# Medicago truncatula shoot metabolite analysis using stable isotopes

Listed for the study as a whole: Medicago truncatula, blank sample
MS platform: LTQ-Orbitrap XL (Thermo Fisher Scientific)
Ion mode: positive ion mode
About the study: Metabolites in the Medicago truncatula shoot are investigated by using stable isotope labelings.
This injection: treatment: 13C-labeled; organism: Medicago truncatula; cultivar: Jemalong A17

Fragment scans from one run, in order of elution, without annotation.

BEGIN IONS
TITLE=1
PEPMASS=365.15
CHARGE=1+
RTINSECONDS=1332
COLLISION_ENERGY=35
131.01 27
132.00 31
133.07 30
164.14 33
165.08 25
194.03 90
195.10 39
207.12 26
208.14 29
209.11 25
237.12 52
238.11 100
254.32 28
255.17 99
256.06 35
272.02 19
273.16 74
295.04 18
296.18 88
310.76 21
313.34 29
314.21 73
319.57 18
320.18 20
331.18 23
332.06 69
349.25 25
350.57 29
END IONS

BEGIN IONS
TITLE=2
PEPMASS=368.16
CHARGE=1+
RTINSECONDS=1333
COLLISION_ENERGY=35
132.06 48
133.06 39
164.18 26
165.13 38
194.06 46
195.11 100
196.21 20
208.17 48
209.13 34
238.08 65
239.02 88
255.28 45
256.19 78
257.04 30
273.07 45
274.09 53
296.03 42
297.04 76
314.15 42
315.12 71
320.53 42
321.21 29
323.21 23
332.13 42
333.13 53
349.24 19
350.26 23
351.38 28
END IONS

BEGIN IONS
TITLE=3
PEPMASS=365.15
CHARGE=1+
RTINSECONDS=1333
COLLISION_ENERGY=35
129.95 17
131.06 24
132.07 21
163.18 19
164.12 23
189.16 30
193.02 73
194.14 50
206.13 31
207.14 38
208.20 27
235.91 35
237.05 100
254.13 72
255.06 34
272.18 49
294.26 20
295.19 65
312.42 25
313.23 58
321.26 17
330.27 27
331.09 52
347.20 18
348.48 36
349.69 42
356.56 20
357.31 17
END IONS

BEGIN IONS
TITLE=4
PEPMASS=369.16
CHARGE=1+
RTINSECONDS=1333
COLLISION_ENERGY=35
133.00 58
165.09 45
191.19 26
195.11 30
196.17 100
209.14 56
239.18 50
240.13 81
256.26 25
257.14 73
258.04 25
275.25 59
297.22 32
298.12 59
312.75 28
315.12 26
316.21 58
321.57 43
322.24 34
323.16 20
324.22 35
333.24 23
334.02 46
350.43 20
351.28 42
352.09 30
352.95 43
359.51 22
END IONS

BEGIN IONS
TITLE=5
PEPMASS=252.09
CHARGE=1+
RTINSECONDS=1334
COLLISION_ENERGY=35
86.03 2
88.02 5
104.07 16
105.07 2
115.90 4
117.00 3
134.03 83
135.03 29
192.14 2
205.58 2
206.22 2
207.15 4
210.22 2
219.81 1
220.97 2
221.86 1
230.82 2
234.09 100
235.10 41
242.09 1
243.00 1
244.02 4
END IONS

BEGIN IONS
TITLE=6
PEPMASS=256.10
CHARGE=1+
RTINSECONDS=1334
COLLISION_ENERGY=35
91.06 4
120.09 4
130.10 1
136.02 1
137.17 11
138.07 89
209.01 3
238.09 100
241.26 1
END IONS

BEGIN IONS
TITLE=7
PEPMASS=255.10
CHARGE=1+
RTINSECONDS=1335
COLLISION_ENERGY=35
90.04 3
91.09 1
107.07 2
119.00 4
136.18 9
137.05 83
208.14 2
209.10 1
222.99 1
237.09 100
245.61 2
END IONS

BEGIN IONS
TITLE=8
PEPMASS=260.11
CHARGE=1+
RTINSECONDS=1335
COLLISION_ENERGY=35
90.00 2
91.02 3
119.05 2
120.14 2
136.11 11
137.11 38
138.08 42
215.03 3
244.06 100
245.14 1
END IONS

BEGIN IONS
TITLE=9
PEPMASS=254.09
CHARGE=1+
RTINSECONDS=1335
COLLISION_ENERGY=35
89.03 2
90.04 2
106.07 1
118.00 4
134.13 2
135.05 9
136.05 94
207.18 2
208.14 2
209.25 1
222.05 1
222.85 2
235.10 7
236.11 100
244.55 4
245.20 2
END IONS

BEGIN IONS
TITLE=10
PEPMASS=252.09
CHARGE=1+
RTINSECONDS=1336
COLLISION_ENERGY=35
88.00 4
88.98 1
104.08 7
115.95 5
117.00 4
134.01 99
135.01 36
193.09 1
206.08 4
207.11 2
210.19 2
223.41 1
224.30 2
231.35 1
234.08 100
235.10 46
242.01 2
243.34 3
END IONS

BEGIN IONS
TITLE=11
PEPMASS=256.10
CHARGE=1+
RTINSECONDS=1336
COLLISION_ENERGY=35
91.02 4
119.98 4
136.14 2
137.10 13
138.05 92
209.23 3
237.24 6
238.10 100
END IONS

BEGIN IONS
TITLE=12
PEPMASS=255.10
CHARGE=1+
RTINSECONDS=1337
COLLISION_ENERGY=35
90.06 3
119.09 4
136.11 8
137.08 86
208.10 2
209.23 2
237.08 100
245.58 2
END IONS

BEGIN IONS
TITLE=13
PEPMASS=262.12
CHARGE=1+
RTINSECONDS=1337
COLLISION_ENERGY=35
90.02 2
91.08 2
119.09 2
120.09 3
136.03 10
137.04 39
138.09 45
215.13 2
243.23 5
244.15 100
END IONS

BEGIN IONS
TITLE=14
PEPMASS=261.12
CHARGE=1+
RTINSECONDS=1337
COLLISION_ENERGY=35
89.02 1
89.92 2
91.08 2
118.13 1
119.14 2
120.03 2
135.00 4
136.06 20
137.05 42
138.02 33
214.14 3
215.16 1
243.11 100
END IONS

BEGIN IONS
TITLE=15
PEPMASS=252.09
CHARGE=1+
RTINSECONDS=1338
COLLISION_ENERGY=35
87.98 4
103.93 4
116.09 6
117.09 3
134.03 100
134.98 36
206.15 4
207.17 3
210.28 2
223.21 1
224.28 2
230.87 2
234.04 96
235.07 47
242.15 1
243.88 2
END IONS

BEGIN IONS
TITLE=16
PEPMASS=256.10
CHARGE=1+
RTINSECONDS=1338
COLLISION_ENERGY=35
91.09 4
120.04 4
136.16 1
137.19 12
138.04 88
209.01 3
238.10 100
240.96 1
END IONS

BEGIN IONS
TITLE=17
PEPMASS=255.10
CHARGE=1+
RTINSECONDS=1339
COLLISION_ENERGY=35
90.00 3
91.06 1
119.00 4
130.20 1
136.22 11
137.02 82
208.13 2
209.23 1
237.07 100
245.58 1
END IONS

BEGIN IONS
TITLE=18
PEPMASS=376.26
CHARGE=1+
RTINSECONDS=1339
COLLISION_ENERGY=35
138.03 4
163.06 100
164.05 7
173.20 1
174.17 1
175.20 1
191.01 1
192.03 3
193.04 3
193.92 1
221.23 2
271.20 5
308.04 1
313.24 3
330.14 1
331.12 4
332.17 1
340.41 2
341.22 5
357.60 3
358.20 5
359.40 8
366.54 2
367.30 1
END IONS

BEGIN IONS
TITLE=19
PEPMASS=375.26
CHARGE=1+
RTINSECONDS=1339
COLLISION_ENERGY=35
163.11 100
164.20 4
173.06 1
190.92 3
192.00 4
193.24 1
236.10 2
284.48 1
310.98 1
312.14 2
329.45 3
330.16 6
331.30 2
336.21 1
339.10 2
339.90 6
343.20 2
356.63 3
357.28 12
358.51 13
359.40 2
365.92 4
END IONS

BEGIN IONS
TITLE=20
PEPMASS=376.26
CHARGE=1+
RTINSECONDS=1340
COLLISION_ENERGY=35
127.22 3
128.21 3
129.19 3
137.99 3
163.14 100
164.19 11
173.00 5
174.10 6
175.18 5
190.21 2
191.12 13
192.03 17
192.99 19
193.97 5
221.19 3
271.21 5
308.15 3
313.11 4
330.06 12
331.06 11
340.08 12
341.12 14
343.81 3
357.07 12
358.11 12
359.03 13
360.00 6
366.00 3
END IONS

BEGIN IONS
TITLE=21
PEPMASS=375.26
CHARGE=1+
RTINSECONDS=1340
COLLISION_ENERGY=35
128.18 1
129.46 1
163.11 100
164.14 3
173.06 1
174.04 1
189.90 1
190.99 2
191.93 3
193.09 3
294.42 1
312.08 2
313.09 2
329.41 3
330.18 7
331.20 2
339.31 3
340.15 6
343.32 1
356.02 1
357.27 15
358.50 13
359.30 2
366.07 4
374.90 2
END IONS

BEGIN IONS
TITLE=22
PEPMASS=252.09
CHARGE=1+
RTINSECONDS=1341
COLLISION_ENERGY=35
88.01 3
104.11 3
115.99 4
134.05 92
196.20 1
206.06 3
207.22 2
210.24 4
211.17 2
223.21 1
224.33 5
234.11 100
237.11 2
242.93 2
END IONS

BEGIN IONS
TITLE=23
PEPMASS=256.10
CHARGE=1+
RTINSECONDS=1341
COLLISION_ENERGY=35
91.06 4
120.03 4
130.11 2
136.14 2
137.11 10
138.07 89
209.07 4
214.33 1
215.06 2
227.30 1
238.11 100
241.20 3
246.98 2
256.17 2
END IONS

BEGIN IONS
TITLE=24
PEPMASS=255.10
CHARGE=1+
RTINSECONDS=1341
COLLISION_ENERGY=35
90.11 3
91.10 2
107.15 1
119.04 4
130.20 2
136.09 6
137.01 76
208.14 1
209.14 1
213.27 1
219.29 1
226.29 1
227.22 1
237.11 100
241.13 2
245.71 1
END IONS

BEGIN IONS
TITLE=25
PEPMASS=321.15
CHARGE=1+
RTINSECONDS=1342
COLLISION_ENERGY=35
164.17 1
182.06 100
183.08 1
301.35 1
302.81 41
304.06 2
END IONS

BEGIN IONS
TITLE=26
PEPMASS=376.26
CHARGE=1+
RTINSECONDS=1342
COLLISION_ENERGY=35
128.25 3
163.15 100
164.18 6
173.10 2
174.03 3
175.15 3
190.92 5
191.94 12
192.97 7
193.97 3
221.23 24
253.28 4
271.18 41
294.97 3
308.10 4
313.18 5
314.30 3
330.25 8
331.16 19
332.30 4
340.15 4
341.17 14
344.17 3
357.64 7
358.37 18
359.48 22
366.52 6
367.19 2
END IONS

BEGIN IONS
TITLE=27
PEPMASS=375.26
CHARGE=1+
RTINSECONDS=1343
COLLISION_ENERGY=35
163.14 100
173.16 3
174.10 4
175.14 3
190.42 4
191.31 7
192.02 9
193.01 8
229.16 5
232.19 3
311.33 4
312.18 4
313.29 8
329.58 16
330.20 31
331.22 8
335.88 4
337.23 3
339.36 7
340.21 7
343.26 3
350.47 4
354.31 4
355.32 4
357.26 50
358.53 34
359.38 6
365.98 9
END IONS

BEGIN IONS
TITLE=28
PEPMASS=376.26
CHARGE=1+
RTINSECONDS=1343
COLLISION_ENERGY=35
128.16 9
129.10 12
130.21 9
175.09 31
176.19 22
191.99 11
192.98 70
194.02 60
194.95 13
233.19 10
273.27 13
297.28 16
310.21 11
314.41 8
315.26 20
316.36 10
332.51 41
333.20 100
334.21 11
342.26 20
343.12 63
345.18 8
346.24 13
359.51 22
360.25 76
360.99 33
361.83 11
369.00 18
END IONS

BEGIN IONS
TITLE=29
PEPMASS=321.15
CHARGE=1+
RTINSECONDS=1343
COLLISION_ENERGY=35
164.14 4
165.13 2
171.10 1
173.27 1
182.09 77
183.05 98
222.18 1
224.16 1
238.26 2
244.03 2
245.38 1
252.28 1
259.10 2
266.25 1
275.15 1
276.27 3
277.26 4
278.21 3
279.18 2
280.21 3
286.19 2
293.44 1
301.37 2
302.71 7
303.93 100
305.24 11
307.54 2
312.86 2
END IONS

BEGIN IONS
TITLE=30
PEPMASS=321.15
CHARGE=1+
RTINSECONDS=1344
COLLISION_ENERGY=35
182.10 100
275.17 2
301.69 4
302.83 38
304.20 2
END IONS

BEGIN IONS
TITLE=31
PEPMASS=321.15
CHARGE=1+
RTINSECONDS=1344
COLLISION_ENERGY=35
165.19 3
182.07 99
183.05 100
242.13 2
251.10 2
259.20 3
261.83 2
265.76 3
271.13 2
275.27 2
276.31 2
277.06 5
279.27 4
281.21 2
286.33 3
289.45 2
292.32 3
293.29 3
294.08 2
301.78 3
303.04 11
303.90 100
305.23 15
306.34 3
307.26 3
310.44 2
312.88 8
321.43 2
END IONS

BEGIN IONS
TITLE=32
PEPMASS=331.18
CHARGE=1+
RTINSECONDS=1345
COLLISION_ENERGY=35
169.25 1
170.14 2
171.20 3
187.15 24
188.16 67
189.11 74
190.12 39
191.18 10
248.39 1
259.30 2
260.86 1
273.34 2
284.19 23
287.22 3
288.21 2
289.27 1
291.23 53
297.35 2
301.19 5
302.18 7
305.31 3
312.37 2
313.72 4
314.92 100
316.19 16
317.28 2
323.66 1
324.40 3
END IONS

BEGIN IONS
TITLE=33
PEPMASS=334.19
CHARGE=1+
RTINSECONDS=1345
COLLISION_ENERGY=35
171.28 3
172.22 3
188.09 52
189.09 100
190.11 73
191.09 22
213.14 2
215.21 2
259.33 2
271.12 11
283.49 2
284.20 16
285.24 5
288.47 3
289.21 7
291.26 18
292.27 30
301.19 4
302.20 9
303.21 2
311.12 2
313.49 3
314.56 4
315.25 19
316.07 93
317.13 14
321.97 4
324.86 5
END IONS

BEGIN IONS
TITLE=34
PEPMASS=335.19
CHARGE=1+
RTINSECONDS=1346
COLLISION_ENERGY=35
171.24 2
172.31 3
173.23 2
189.08 66
190.10 100
191.05 41
237.30 1
271.24 2
283.97 3
285.24 6
289.18 4
290.30 3
292.19 8
293.35 10
299.38 2
302.30 2
303.23 3
305.28 1
307.23 2
314.47 5
315.80 6
316.97 92
318.06 12
319.26 3
322.88 5
323.66 2
325.58 2
326.70 2
END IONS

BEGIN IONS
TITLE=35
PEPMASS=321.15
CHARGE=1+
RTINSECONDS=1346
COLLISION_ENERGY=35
164.14 1
182.10 100
257.25 1
275.23 4
276.23 1
299.74 1
301.75 4
302.85 37
304.22 3
END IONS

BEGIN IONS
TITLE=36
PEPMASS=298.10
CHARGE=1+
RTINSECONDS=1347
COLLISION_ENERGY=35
93.96 5
107.07 3
146.18 4
160.17 2
163.14 1
174.04 24
175.12 2
177.18 1
192.16 2
204.17 1
205.01 13
235.18 11
253.19 1
254.24 2
262.28 1
269.22 1
280.05 100
288.96 2
298.21 1
END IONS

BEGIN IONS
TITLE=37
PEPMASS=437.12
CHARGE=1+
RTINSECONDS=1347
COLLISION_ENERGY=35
256.14 16
257.16 100
258.12 95
259.20 44
260.17 8
261.26 2
263.29 2
291.15 3
361.21 7
362.30 5
393.24 2
394.19 3
420.28 2
421.25 3
END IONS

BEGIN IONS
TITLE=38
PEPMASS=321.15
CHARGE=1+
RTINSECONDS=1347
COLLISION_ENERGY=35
165.14 3
171.15 2
173.22 2
182.04 94
183.15 100
235.94 2
259.02 8
260.28 3
276.24 5
277.25 12
278.32 5
279.24 3
280.00 2
281.08 3
286.18 4
286.96 3
292.00 4
293.16 5
294.07 3
298.75 2
301.37 5
303.19 32
304.06 95
305.22 8
306.33 2
307.27 3
312.69 3
313.45 4
END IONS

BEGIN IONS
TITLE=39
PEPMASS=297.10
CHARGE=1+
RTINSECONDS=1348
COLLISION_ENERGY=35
94.05 4
106.02 4
146.12 4
163.22 1
174.10 23
175.17 3
176.19 2
192.23 3
203.31 2
204.01 11
234.14 8
235.15 3
251.27 1
252.22 1
261.25 1
267.36 1
274.99 1
279.06 100
280.20 2
281.26 1
287.67 2
END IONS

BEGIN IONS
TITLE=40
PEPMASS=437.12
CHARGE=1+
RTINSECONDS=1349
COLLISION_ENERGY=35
255.43 4
256.33 32
257.15 75
258.13 100
259.14 61
260.19 16
261.18 3
291.19 1
347.34 1
360.22 2
361.28 4
362.31 3
363.41 1
364.66 2
393.18 3
394.19 2
395.30 1
403.14 6
420.35 3
421.28 2
422.29 1
END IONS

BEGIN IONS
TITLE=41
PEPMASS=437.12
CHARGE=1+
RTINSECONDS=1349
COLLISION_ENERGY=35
255.16 13
256.17 70
257.16 100
258.13 48
259.16 16
260.13 3
261.19 3
262.17 1
359.59 1
360.19 6
361.21 6
391.52 1
392.21 2
393.24 2
402.20 1
419.35 2
420.22 2
END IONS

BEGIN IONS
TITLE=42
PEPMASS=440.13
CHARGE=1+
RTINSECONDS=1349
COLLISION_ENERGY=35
256.27 1
257.30 21
258.22 100
259.21 86
260.20 25
261.20 4
264.22 2
362.28 4
363.28 2
384.30 2
394.19 1
395.27 3
421.28 1
422.27 2
END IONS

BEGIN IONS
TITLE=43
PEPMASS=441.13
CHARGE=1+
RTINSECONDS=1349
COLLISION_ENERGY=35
245.25 2
246.18 2
257.13 2
258.17 35
259.16 100
260.19 49
261.19 12
262.18 1
264.15 1
265.19 3
363.33 2
384.22 2
385.18 3
395.27 1
396.21 2
422.23 1
423.17 2
END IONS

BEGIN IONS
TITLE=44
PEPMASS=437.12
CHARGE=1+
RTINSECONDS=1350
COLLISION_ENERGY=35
246.24 1
255.15 67
256.13 100
257.24 82
258.20 25
259.20 8
260.14 7
261.17 7
345.22 1
346.14 1
359.19 10
360.18 9
381.28 2
391.03 16
392.23 3
401.26 4
402.27 3
418.24 4
419.27 5
END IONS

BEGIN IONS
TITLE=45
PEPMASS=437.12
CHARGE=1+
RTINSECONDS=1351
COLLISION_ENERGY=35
244.27 1
255.16 5
256.15 28
257.12 76
258.14 100
259.14 59
260.18 16
261.19 4
291.10 3
347.11 3
360.16 3
361.25 5
362.27 3
364.43 2
365.08 2
383.25 1
384.28 2
392.22 3
393.22 3
394.14 2
403.18 11
404.13 1
419.28 1
420.47 4
421.26 3
422.31 1
END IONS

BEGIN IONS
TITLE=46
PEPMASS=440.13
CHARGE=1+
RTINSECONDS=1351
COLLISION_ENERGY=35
245.34 1
246.29 1
257.16 40
258.17 100
259.13 84
260.19 23
261.18 4
264.16 2
291.23 1
362.17 5
363.35 1
383.19 2
384.22 4
394.15 2
395.23 3
421.35 2
422.35 3
END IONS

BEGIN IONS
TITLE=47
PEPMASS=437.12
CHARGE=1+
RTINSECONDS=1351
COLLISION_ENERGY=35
255.31 17
256.24 64
257.14 100
258.13 51
259.11 15
260.18 3
261.21 3
346.26 2
360.18 8
361.33 7
363.72 2
381.30 2
392.13 5
393.21 2
402.07 5
403.13 2
419.20 2
420.17 4
421.16 1
END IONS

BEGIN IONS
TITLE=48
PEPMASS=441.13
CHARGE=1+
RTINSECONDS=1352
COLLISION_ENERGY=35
244.28 2
245.21 5
246.22 3
257.44 1
258.21 17
259.15 100
260.15 61
261.19 15
262.22 1
265.12 4
289.27 2
363.27 2
367.26 2
384.28 5
385.27 12
395.35 2
396.31 4
422.28 2
423.37 5
431.51 1
END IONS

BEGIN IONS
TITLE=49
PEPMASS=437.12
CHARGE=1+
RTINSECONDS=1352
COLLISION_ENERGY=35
246.35 2
255.12 71
256.17 100
257.15 83
258.13 27
259.10 6
260.15 6
261.24 8
268.16 1
269.25 2
345.24 4
346.20 4
359.16 13
360.29 13
362.88 4
363.91 2
381.28 3
391.07 37
392.23 8
393.32 1
400.41 2
401.21 10
402.29 9
405.29 2
418.22 5
419.28 7
420.50 2
427.41 1
END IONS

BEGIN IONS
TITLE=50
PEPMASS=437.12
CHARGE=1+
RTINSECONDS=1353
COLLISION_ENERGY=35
243.28 1
245.20 2
256.32 15
257.24 100
258.22 88
259.16 31
260.13 9
261.18 2
263.29 2
291.18 11
303.22 2
319.29 1
347.27 2
361.12 8
362.20 6
365.06 2
376.28 1
382.19 2
383.31 5
392.35 2
393.20 6
394.27 5
395.26 2
402.63 2
403.34 5
420.23 4
421.36 8
430.30 1
END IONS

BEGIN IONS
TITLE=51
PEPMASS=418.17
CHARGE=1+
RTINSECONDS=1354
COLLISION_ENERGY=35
127.18 6
221.10 12
239.07 25
289.07 12
292.12 11
307.04 21
309.20 11
326.18 9
327.38 48
328.46 13
337.23 34
355.13 61
356.09 6
371.33 13
372.24 16
373.20 52
374.36 16
382.47 19
383.23 32
385.14 8
386.29 11
399.33 20
400.21 100
400.84 75
401.72 5
402.42 6
408.81 8
409.52 6
END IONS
